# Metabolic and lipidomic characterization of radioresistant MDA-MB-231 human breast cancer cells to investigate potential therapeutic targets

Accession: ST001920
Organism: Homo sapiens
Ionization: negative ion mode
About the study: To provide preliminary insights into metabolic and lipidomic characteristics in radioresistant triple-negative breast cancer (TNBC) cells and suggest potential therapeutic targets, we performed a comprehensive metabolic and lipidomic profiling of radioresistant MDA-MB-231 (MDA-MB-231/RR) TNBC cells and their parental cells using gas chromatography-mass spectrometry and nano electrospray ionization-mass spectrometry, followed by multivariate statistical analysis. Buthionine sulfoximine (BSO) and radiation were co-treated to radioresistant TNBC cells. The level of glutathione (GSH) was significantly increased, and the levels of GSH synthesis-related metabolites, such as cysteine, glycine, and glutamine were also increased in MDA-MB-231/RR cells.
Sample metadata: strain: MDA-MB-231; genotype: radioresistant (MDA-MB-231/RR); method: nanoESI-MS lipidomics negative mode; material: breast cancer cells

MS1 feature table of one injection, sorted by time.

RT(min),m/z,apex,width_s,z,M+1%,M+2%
0.48,1063.2,2.9e3,2,-,-,-
0.48,773.6,2.9e3,3,-,-,-
0.48,761.7,5.5e3,2,-,-,-
0.48,1068.0,3.7e3,2,-,-,-
0.48,1087.9,3.3e3,3,-,-,-
0.48,804.4,3.3e3,7,-,-,-
0.48,1086.5,3.2e3,10,-,-,-
0.48,1089.6,3.2e3,3,-,-,-
0.48,846.4,3.1e3,4,-,-,-
0.48,750.9,3.0e3,1,-,-,-
0.48,766.8,2.9e3,2,-,-,-
0.49,592.1,6.2e3,4,-,-,-
0.49,550.2,4.8e3,2,-,-,-
0.49,1067.4,4.1e3,1,-,-,-
0.49,599.1,4.0e3,5,-,-,-
0.49,1087.4,3.9e3,17,-,-,-
0.49,510.9,3.6e3,7,-,-,-
0.49,633.3,3.3e3,4,-,-,-
0.49,538.3,5.4e3,5,-,-,-
0.49,576.1,4.7e3,4,-,-,-
0.49,579.1,4.5e3,9,-,-,-
0.49,835.7,4.1e3,1,-,-,-
0.49,593.6,4.1e3,2,-,-,-
0.49,626.2,3.9e3,4,-,-,-
0.49,775.6,3.7e3,5,-,-,-
0.49,589.3,3.7e3,8,-,-,-
0.49,888.6,3.5e3,6,-,-,-
0.49,642.1,3.4e3,7,-,-,-
0.49,621.5,3.0e3,2,-,-,-
0.49,777.4,2.9e3,1,-,-,-
0.49,817.3,2.8e3,3,-,-,-
0.49,576.4,3.9e3,2,-,-,-
0.49,642.2,3.8e3,6,-,-,-
0.49,639.7,3.0e3,2,-,-,-
0.49,506.9,2.9e3,3,-,-,-
0.49,808.2,6.9e3,7,-,-,-
0.49,1039.4,4.2e3,2,-,-,-
0.49,721.6,3.7e3,10,-,-,-
0.50,590.5,4.5e3,3,-,-,-
0.50,618.1,4.3e3,10,1,47,-
0.50,591.1,4.2e3,15,-,-,-
0.50,1038.5,3.9e3,9,-,-,-
0.50,749.5,3.7e3,3,-,-,-
0.50,641.2,3.4e3,9,-,-,-
0.50,887.6,5.5e3,6,-,-,-
0.50,791.4,3.3e3,6,-,-,-
0.50,774.4,3.2e3,5,-,-,-
0.50,1084.9,3.1e3,3,1,88,-
0.50,807.1,6.6e3,4,-,-,-
0.50,634.5,4.0e3,1,-,-,-
0.50,1064.6,3.7e3,5,-,-,-
0.50,626.6,3.3e3,1,-,-,-
0.50,624.1,3.3e3,11,-,-,-
0.50,614.2,6.0e3,9,1,64,-
0.50,758.0,5.3e3,9,-,-,-
0.50,1090.1,3.1e3,1,-,-,-
0.50,889.7,2.9e3,6,-,-,-
0.50,771.7,2.8e3,3,-,-,-
0.50,606.9,7.2e3,16,-,-,-
0.50,790.3,6.4e3,5,-,-,-
0.50,567.4,4.5e3,2,-,-,-
0.50,607.5,4.0e3,2,-,-,-
0.50,508.8,3.9e3,5,-,-,-
0.50,576.5,3.4e3,2,-,-,-
0.50,837.5,3.0e3,4,-,-,-
0.50,864.1,2.8e3,2,-,-,-
0.51,578.6,5.5e3,4,-,-,-
0.51,538.0,4.9e3,8,-,-,-
0.51,617.0,4.8e3,18,-,-,-
0.51,630.9,4.7e3,3,-,-,-
0.51,575.9,4.5e3,9,-,-,-
0.51,792.3,4.1e3,2,-,-,-
0.51,1040.6,3.9e3,7,1,100,-
0.51,540.1,3.8e3,6,-,-,-
0.51,553.3,3.3e3,7,1,57,-
0.51,820.4,3.1e3,3,-,-,-
0.51,623.5,3.1e3,6,-,-,-
0.51,817.4,2.9e3,9,-,-,-
0.51,537.7,5.3e3,2,-,-,-
0.51,600.0,5.1e3,12,-,-,-
0.51,863.8,4.8e3,1,-,-,-
0.51,615.1,4.4e3,11,-,-,-
0.51,606.3,4.2e3,3,-,-,-
0.51,556.4,3.9e3,3,-,-,-
0.51,575.7,3.6e3,3,-,-,-
0.51,1030.8,3.6e3,9,-,-,-
0.51,1088.7,3.1e3,3,-,-,-
0.51,604.9,3.0e3,10,-,-,-
0.51,536.0,6.3e3,3,-,-,-
0.51,632.2,5.1e3,8,-,-,-
0.51,589.9,4.7e3,2,-,-,-
0.51,599.9,4.4e3,12,-,-,-
0.51,1067.6,4.4e3,7,-,-,-
0.51,606.9,7.0e3,14,-,-,-
0.51,719.5,5.3e3,3,-,-,-
0.51,749.6,5.0e3,3,-,-,-
0.51,577.2,3.8e3,8,-,-,-
0.51,1090.4,3.1e3,5,-,-,-
0.51,1042.9,2.9e3,1,-,-,-
0.51,747.6,7.0e3,3,-,-,-
0.51,588.2,5.5e3,3,-,-,-
0.51,600.2,5.0e3,6,1,57,-
0.51,759.3,4.9e3,6,-,-,-
0.51,567.8,4.9e3,4,-,-,-
0.51,556.6,4.1e3,1,-,-,-
0.51,605.9,4.0e3,6,-,-,-
0.51,626.2,3.9e3,4,-,-,-
0.51,1059.7,3.5e3,17,-,-,-
0.51,1029.6,3.2e3,3,-,-,-
0.52,886.6,6.6e3,3,-,-,-
0.52,863.6,6.3e3,2,1,44,-
0.52,609.8,6.2e3,1,-,-,-
0.52,580.3,5.6e3,6,-,-,-
0.52,567.2,4.9e3,14,-,-,-
0.52,819.6,3.8e3,5,-,-,-
0.52,631.5,3.2e3,1,-,-,-
0.52,633.0,5.8e3,3,-,-,-
0.52,593.3,4.5e3,5,-,-,-
0.52,539.6,3.8e3,3,-,-,-
0.52,646.1,3.2e3,2,-,-,-
0.52,1086.4,3.2e3,11,-,-,-
0.52,776.7,3.1e3,6,-,-,-
0.52,560.7,6.6e3,6,-,-,-
0.52,805.5,4.6e3,4,-,-,-
0.52,1066.5,3.9e3,8,-,-,-
0.52,581.4,3.7e3,8,-,-,-
0.52,558.0,3.7e3,3,-,-,-
0.52,832.4,3.5e3,7,-,-,-
0.52,579.5,3.5e3,2,-,-,-
0.52,1062.3,3.4e3,12,-,-,-
0.52,792.5,3.4e3,6,1,58,-
0.52,576.8,2.9e3,2,-,-,-
0.52,534.7,7.1e3,3,-,-,-
0.52,595.2,6.4e3,3,-,-,-
0.52,886.6,5.4e3,3,-,-,-
0.52,592.5,4.1e3,3,-,-,-
0.52,834.3,4.1e3,7,-,-,-
0.52,635.2,3.1e3,8,-,-,-
0.53,565.6,6.8e3,1,-,-,-
0.53,887.6,5.6e3,4,-,-,-
0.53,550.2,5.2e3,3,-,-,-
0.53,606.2,4.7e3,9,-,-,-
0.53,509.3,4.6e3,3,-,-,-
0.53,806.7,4.3e3,1,-,-,-
0.53,597.2,4.1e3,3,-,-,-
0.53,631.8,4.1e3,6,-,-,-
0.53,1040.6,3.7e3,8,-,-,-
0.53,865.3,3.4e3,5,-,-,-
0.53,1065.8,3.4e3,1,-,-,-
0.53,1097.0,3.3e3,2,-,-,-
0.53,1066.0,3.0e3,1,-,-,-
0.53,820.4,3.0e3,6,-,-,-
0.53,590.7,2.9e3,1,-,-,-
0.53,1060.3,2.9e3,7,-,-,-
0.53,789.4,6.9e3,8,-,-,-
0.53,538.2,5.4e3,6,-,-,-
0.53,539.7,3.5e3,2,-,-,-
0.53,654.1,3.2e3,5,-,-,-
0.53,1060.4,3.1e3,14,1,100,-
0.53,619.0,3.1e3,2,-,-,-
0.53,625.8,3.1e3,5,-,-,-
0.53,775.9,3.1e3,2,-,-,-
0.53,628.2,2.8e3,6,-,-,-
0.53,748.6,5.1e3,5,-,-,-
0.53,560.1,4.8e3,17,-,-,-
0.53,833.7,4.4e3,2,-,-,-
0.53,618.1,3.8e3,8,-,-,-
0.53,534.0,3.7e3,5,-,-,-
0.53,1042.7,3.6e3,3,-,-,-
0.53,642.3,3.6e3,2,-,-,-
0.53,1038.7,3.5e3,12,1,81,-
0.53,746.7,3.3e3,6,-,-,-
0.53,1095.4,3.1e3,2,1,59,-
0.53,634.3,3.1e3,4,-,-,-
0.53,766.5,3.0e3,11,-,-,-
0.53,1058.7,3.0e3,10,1,93,-
0.53,556.8,4.8e3,10,-,-,-
0.53,509.0,4.3e3,7,-,-,-
0.53,1062.8,3.2e3,8,-,-,-
0.53,840.4,2.9e3,4,-,-,-
0.53,1087.2,2.8e3,3,-,-,-
0.53,559.3,6.0e3,2,-,-,-
0.53,618.4,3.1e3,3,-,-,-
0.53,1037.6,3.0e3,4,-,-,-
0.53,640.8,2.9e3,5,-,-,-
0.54,761.5,5.7e3,4,1,73,-
0.54,552.2,4.9e3,10,-,-,-
0.54,533.1,2.9e3,3,-,-,-
0.54,783.9,4.6e3,2,-,-,-
0.54,511.1,4.6e3,12,1,54,-
0.54,864.6,3.9e3,8,-,-,-
0.54,817.5,3.4e3,3,-,-,-
0.54,569.1,3.4e3,7,-,-,-
0.54,624.0,3.2e3,1,-,-,-
0.54,745.5,3.2e3,7,-,-,-
0.54,744.6,3.2e3,3,-,-,-
0.54,761.0,6.7e3,7,-,-,-
0.54,750.6,4.9e3,7,-,-,-
0.54,595.8,4.7e3,1,-,-,-
0.54,1066.1,4.2e3,10,-,-,-
